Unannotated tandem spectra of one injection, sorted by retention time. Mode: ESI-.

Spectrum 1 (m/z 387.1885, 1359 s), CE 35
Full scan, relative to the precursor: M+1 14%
144.9667/11
223.0812/18
351.2899/7
369.2486/100

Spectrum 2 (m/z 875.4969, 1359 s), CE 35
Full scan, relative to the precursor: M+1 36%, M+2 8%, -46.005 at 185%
547.5582/17
672.5197/63
728.4297/14
746.5645/63
760.3143/20
777.1742/48
829.1651/15
839.1892/87
856.6776/44
857.5389/100

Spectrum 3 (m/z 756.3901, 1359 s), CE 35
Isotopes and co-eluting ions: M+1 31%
299.3117/10
329.2900/14
411.2681/6
458.3013/50
597.5081/9
609.3773/8
627.3853/100
726.4442/13
738.4183/20

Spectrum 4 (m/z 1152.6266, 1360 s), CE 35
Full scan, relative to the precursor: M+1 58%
491.4559/20
611.4788/17
628.4083/35
677.4550/24
796.5129/18
805.5598/30
918.6367/11
997.5531/12
1015.6405/19
1134.6157/100

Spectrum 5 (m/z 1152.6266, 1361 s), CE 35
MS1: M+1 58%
491.3878/17
540.3281/14
611.3989/22
628.4260/35
677.4446/27
796.4164/15
805.5253/26
1015.6456/22
1134.6278/100
1135.6348/54

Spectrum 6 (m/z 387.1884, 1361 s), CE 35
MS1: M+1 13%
144.9651/9
223.0916/18
241.1329/4
351.2300/6
369.2572/100

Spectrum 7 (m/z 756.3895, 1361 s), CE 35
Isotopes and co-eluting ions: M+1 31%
299.1916/7
329.2990/16
411.3826/5
458.3176/51
597.5217/11
609.3796/9
627.3770/100
726.5142/11
738.4939/20

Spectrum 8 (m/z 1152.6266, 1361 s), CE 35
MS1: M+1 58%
628.4677/16
629.4785/21
677.4738/14
678.5248/21
797.4457/13
805.6980/16
806.5438/14
1016.6812/15
1135.6055/100
1136.7222/40

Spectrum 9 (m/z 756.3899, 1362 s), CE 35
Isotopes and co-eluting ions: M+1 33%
299.2379/10
329.2571/13
411.2776/7
458.3394/42
597.4169/12
609.5103/8
627.4118/100
726.5359/12
738.4438/20

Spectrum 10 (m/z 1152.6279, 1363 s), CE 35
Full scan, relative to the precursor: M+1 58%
491.3941/21
611.2772/21
628.4780/42
677.4346/34
796.4240/17
805.4715/29
806.5370/10
1015.6729/19
1134.5613/100
1135.6648/48

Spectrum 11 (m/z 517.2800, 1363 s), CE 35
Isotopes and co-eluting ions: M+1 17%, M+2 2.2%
194.1410/14
240.1652/100
257.1544/7
258.3261/8
259.1677/11
368.2498/38
370.2200/6
388.2961/9
473.4248/23
499.3561/59

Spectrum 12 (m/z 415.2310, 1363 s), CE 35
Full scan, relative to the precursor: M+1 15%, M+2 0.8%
128.0411/8
241.1305/100
284.1803/62
397.2356/35

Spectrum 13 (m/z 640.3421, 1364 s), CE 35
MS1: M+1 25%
341.3084/9
383.3989/49
466.3223/54
484.3685/44
494.3646/12
511.5064/21
580.4091/42
598.4272/100
622.4036/98
623.4794/40

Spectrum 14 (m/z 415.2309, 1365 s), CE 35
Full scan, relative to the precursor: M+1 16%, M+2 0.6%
127.9371/7
241.0894/100
284.2327/63
397.2841/35

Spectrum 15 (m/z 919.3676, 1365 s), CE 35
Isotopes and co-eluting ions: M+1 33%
534.4094/19
645.4310/5
663.4068/21
803.4797/8
804.5024/7
821.4708/100
877.4450/8
901.4466/10
902.5359/4

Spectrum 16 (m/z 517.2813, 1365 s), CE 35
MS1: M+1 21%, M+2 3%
194.1310/15
238.0445/5
240.1753/100
257.1492/5
259.1608/9
276.2058/6
368.2172/37
388.3802/9
473.3571/21
499.2999/52

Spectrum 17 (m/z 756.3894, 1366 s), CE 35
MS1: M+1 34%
299.2538/9
329.2382/16
458.3058/57
459.3839/12
609.4441/9
627.4235/100
628.4200/35
726.4440/10
738.4353/17
739.4428/10

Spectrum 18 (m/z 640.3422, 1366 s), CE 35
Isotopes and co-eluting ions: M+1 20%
383.4078/51
422.4399/8
466.3271/71
484.3221/43
494.3494/13
511.4059/17
580.4891/45
598.4260/91
622.4301/100
623.4713/44

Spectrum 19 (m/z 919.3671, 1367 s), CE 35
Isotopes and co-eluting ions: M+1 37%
534.4955/21
645.4449/5
663.4177/21
803.3997/6
804.5038/7
821.4627/100
877.4951/8
901.4009/9
902.4689/5

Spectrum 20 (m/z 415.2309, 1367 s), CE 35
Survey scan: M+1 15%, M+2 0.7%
128.0174/7
241.1276/100
284.1347/66
397.3127/37

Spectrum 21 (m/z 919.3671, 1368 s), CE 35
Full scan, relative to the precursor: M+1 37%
534.3881/22
535.4698/7
663.4437/22
664.5318/9
804.4733/11
821.4818/100
822.4473/48
877.3871/9
901.4201/10
902.3930/10

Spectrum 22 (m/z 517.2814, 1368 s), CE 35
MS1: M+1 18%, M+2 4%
194.0275/14
238.1617/4
240.2533/100
257.1597/6
259.2220/9
368.2374/38
388.4171/4
473.3649/13
499.2941/49

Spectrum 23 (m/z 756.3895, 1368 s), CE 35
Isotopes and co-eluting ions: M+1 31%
299.3116/8
329.2514/16
458.3056/57
459.3710/13
597.3942/8
627.4219/100
628.4162/40
726.4338/11
738.4417/18
739.4595/10

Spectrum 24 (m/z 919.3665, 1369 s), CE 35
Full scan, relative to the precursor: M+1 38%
534.3907/19
645.4652/5
663.4341/21
803.4875/8
804.5263/7
821.4756/100
877.4756/8
901.3609/10
902.4370/5

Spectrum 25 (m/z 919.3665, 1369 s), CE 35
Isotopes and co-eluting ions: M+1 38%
534.4683/22
663.4958/19
664.4854/7
803.5403/6
804.4941/10
821.4615/100
822.4402/34
877.3930/8
901.3883/9
902.3990/9

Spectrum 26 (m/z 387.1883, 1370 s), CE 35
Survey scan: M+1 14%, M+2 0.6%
145.0244/10
223.1578/16
241.1941/5
351.2799/7
369.2566/100
370.2273/22

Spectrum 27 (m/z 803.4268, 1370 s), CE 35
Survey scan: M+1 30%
369.2518/6
387.2462/100
415.3185/17

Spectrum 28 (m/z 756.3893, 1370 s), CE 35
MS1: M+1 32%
299.2379/9
329.2314/17
458.2993/59
459.2964/20
627.3911/100
628.5060/59
726.4337/8
727.4736/7
738.4719/15
739.4050/16

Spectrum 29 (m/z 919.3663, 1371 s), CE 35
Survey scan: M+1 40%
534.4528/20
535.4252/6
663.4539/20
664.5776/8
804.5304/10
821.4641/100
822.4597/43
877.4044/9
901.3956/9
902.4040/10

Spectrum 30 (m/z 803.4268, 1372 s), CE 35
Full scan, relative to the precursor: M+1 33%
369.3051/7
387.3253/100
415.3873/17
688.8471/4

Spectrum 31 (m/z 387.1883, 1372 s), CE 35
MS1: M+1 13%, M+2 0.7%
145.0353/9
223.1610/16
241.1631/5
351.2672/6
369.2953/100
370.2578/19

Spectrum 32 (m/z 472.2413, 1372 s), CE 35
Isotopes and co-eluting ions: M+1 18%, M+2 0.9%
339.2661/24
340.3043/6
357.2714/36
436.2379/5
454.2791/100
455.3208/11

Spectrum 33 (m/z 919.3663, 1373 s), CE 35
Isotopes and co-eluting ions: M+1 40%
534.3988/10
535.4988/18
664.4206/18
665.4020/10
805.4543/11
821.7702/10
822.5113/100
823.5331/61
902.4373/10
903.4005/11

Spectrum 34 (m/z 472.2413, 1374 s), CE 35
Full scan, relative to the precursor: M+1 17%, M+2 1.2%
339.3105/29
340.2549/8
357.2659/38
436.2481/6
454.2988/100
455.2455/14

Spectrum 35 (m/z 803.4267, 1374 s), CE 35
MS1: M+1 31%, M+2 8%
369.3625/7
387.3298/100
415.3271/20
688.7375/11
781.5573/5

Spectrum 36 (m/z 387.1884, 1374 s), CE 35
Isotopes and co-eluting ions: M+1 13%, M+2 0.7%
145.0385/9
223.1272/17
241.1607/4
351.2411/7
369.3015/100
370.2754/28

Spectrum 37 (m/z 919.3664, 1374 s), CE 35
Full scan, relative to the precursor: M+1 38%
534.3956/8
535.4412/15
664.4652/17
665.4974/7
805.4746/10
822.4317/100
823.4540/44
878.4249/9
902.4086/10
903.4263/10

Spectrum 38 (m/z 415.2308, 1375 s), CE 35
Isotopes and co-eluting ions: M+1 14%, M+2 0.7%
128.0046/7
241.1727/100
242.1791/12
284.1672/65
285.2523/6
397.2817/46
398.2516/11

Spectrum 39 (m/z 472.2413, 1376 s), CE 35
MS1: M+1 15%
339.3227/27
340.2998/7
357.3082/36
436.3316/5
454.2583/100
455.2717/12

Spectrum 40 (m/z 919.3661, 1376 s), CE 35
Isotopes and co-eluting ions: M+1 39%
534.3889/14
535.4388/17
663.6224/10
664.4861/19
665.4083/16
805.4665/16
821.6547/13
822.5329/96
823.4763/100
903.4258/14

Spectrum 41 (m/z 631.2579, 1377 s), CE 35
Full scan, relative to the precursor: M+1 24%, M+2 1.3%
467.3081/6
595.2767/16
613.3718/100

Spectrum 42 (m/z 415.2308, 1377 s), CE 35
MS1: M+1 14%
128.0752/7
241.1677/100
242.1332/13
284.1558/62
285.2476/8
397.3231/44
398.3916/11

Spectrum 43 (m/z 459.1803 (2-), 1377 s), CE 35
821.5196/6
839.5066/100
840.4885/33

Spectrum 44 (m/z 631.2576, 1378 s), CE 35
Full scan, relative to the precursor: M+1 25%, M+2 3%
369.3391/5
467.2791/6
595.3531/18
613.3001/100

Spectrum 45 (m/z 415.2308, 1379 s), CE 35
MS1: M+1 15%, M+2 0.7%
128.0326/7
241.1614/100
242.1872/18
284.1692/67
285.2248/11
397.3090/44
398.3078/14

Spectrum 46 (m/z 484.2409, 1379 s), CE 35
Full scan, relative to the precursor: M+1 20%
227.1994/7
293.2902/6
294.2753/6
309.3178/5
337.2758/17
355.2476/100

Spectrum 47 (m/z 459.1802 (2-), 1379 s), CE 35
821.4267/8
839.4807/100
840.4805/30

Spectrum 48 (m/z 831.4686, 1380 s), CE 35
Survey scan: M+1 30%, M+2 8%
415.3531/100
785.5889/5
786.5737/56
787.6469/17

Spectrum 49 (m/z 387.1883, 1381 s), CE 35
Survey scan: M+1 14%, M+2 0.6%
144.9869/10
223.0831/19
241.1117/5
351.2888/7
369.2422/100

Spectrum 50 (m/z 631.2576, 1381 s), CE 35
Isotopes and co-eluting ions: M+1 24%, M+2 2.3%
369.3265/5
467.2963/6
595.3301/15
613.3184/100

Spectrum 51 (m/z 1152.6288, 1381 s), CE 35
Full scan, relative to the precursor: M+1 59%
491.4152/23
540.4792/10
611.4653/20
628.5186/30
677.5647/28
796.4514/21
805.5991/26
997.6218/11
1015.5997/16
1134.6454/100

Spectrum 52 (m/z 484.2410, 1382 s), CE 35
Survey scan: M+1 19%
227.1834/5
238.1560/4
293.2459/6
294.3219/5
337.2229/19
355.2568/100

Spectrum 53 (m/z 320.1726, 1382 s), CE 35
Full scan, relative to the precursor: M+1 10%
164.0094/22
278.1745/25
303.1640/100

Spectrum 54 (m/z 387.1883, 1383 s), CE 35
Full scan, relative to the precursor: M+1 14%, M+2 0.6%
145.0052/9
223.1129/19
241.0740/5
351.2169/7
369.2699/100

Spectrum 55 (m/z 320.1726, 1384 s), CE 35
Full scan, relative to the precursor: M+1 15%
164.0099/20
278.1945/22
303.1815/100

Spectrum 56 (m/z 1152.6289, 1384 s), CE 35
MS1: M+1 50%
491.4962/18
540.4541/11
611.3940/17
628.4868/30
677.5083/21
796.3955/12
805.5900/27
900.5081/10
1015.6113/15
1134.6047/100

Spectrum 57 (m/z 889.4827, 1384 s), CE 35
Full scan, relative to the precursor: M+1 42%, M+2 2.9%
472.4451/5
859.5243/100
871.5687/28

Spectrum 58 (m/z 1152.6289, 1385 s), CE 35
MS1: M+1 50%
491.4236/20
540.4107/14
611.3625/19
628.4626/37
677.4592/27
796.4149/20
805.4656/30
1015.5470/17
1134.6340/100
1135.6392/51

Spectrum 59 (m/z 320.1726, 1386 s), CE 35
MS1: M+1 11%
164.0338/19
278.2775/24
303.2043/100

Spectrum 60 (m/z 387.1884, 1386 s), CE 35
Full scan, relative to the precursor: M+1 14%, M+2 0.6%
145.0826/9
223.1000/18
241.1994/4
351.3251/7
369.2320/100

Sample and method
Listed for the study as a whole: food metagenome, blank sample
MS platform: LTQ-FT (Thermo Fisher Scientific)
Run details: organism: food metagenome; food: Cheeses (processed)
Title: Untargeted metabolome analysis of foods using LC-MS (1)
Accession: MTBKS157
